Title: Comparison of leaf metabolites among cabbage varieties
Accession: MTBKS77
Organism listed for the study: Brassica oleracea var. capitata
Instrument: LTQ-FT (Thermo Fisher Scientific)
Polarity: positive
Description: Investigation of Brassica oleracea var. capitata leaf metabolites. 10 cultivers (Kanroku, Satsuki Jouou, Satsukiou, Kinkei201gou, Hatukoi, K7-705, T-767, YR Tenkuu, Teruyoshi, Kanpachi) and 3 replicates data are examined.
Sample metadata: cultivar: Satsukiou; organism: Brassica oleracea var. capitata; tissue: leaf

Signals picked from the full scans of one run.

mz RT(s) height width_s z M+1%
223.540 3368 7.2e3 13 - -
1103.619 3368 6.5e3 6 - -
310.975 3368 6.2e3 21 - -
311.999 3371 2.3e4 7 - -
810.284 3371 6.4e3 13 - -
811.841 3371 6.3e3 16 - -
541.282 3374 3.1e4 31 - -
1101.633 3374 2.8e4 36 - -
540.596 3374 1.2e4 15 - -
1115.026 3374 8.1e3 18 - -
1217.476 3374 6.0e3 13 - -
269.948 3375 2.1e4 25 - -
818.899 3375 1.3e4 19 - -
223.542 3375 1.1e4 25 - -
1123.051 3375 7.8e3 15 - -
265.957 3380 5.9e3 28 - -
311.999 3381 2.1e4 9 - -
1495.746 3383 1.6e4 33 - -
546.280 3383 1.5e4 31 - -
306.980 3383 1.1e4 10 - -
609.343 3383 4.7e3 7 - -
235.176 3384 3.3e4 22 1 20
311.988 3384 1.9e4 30 1 25
822.412 3384 7.3e3 12 - -
810.978 3385 7.4e3 25 - -
1217.607 3385 5.0e3 19 - -
540.603 3385 4.8e3 15 - -
380.032 3387 3.1e4 33 - -
307.989 3387 2.2e4 13 - -
377.041 3387 1.9e4 7 - -
1218.522 3387 9.1e3 24 - -
1361.213 3387 8.7e3 9 - -
613.276 3387 7.8e3 13 - -
541.615 3387 7.8e3 13 - -
818.379 3387 7.5e3 25 1 79
1361.659 3387 7.3e3 19 - -
1220.566 3387 6.6e3 18 - -
1124.538 3387 6.2e3 18 - -
311.004 3390 9.5e3 13 - -
611.268 3390 6.2e3 12 - -
625.289 3390 6.1e3 28 - -
1123.794 3390 4.2e3 8 - -
269.948 3391 1.6e4 18 - -
834.873 3391 4.1e3 24 - -
810.303 3394 6.4e3 11 - -
307.983 3394 4.1e3 11 - -
265.957 3396 7.0e3 12 - -
1125.728 3397 5.9e3 11 - -
1217.475 3397 5.8e3 12 - -
378.028 3397 5.0e3 12 - -
607.243 3399 5.2e3 14 - -
826.911 3400 1.1e4 14 - -
378.041 3400 9.5e3 36 - -
1081.555 3400 6.1e3 14 - -
309.986 3402 1.0e4 12 - -
1125.615 3406 6.7e3 15 - -
266.957 3406 4.5e3 8 - -
545.944 3408 1.0e4 9 - -
843.455 3408 9.0e3 21 - -
1280.559 3408 5.7e3 15 - -
658.269 3409 6.1e3 9 - -
819.398 3411 6.1e3 24 - -
818.898 3417 1.4e4 7 - -
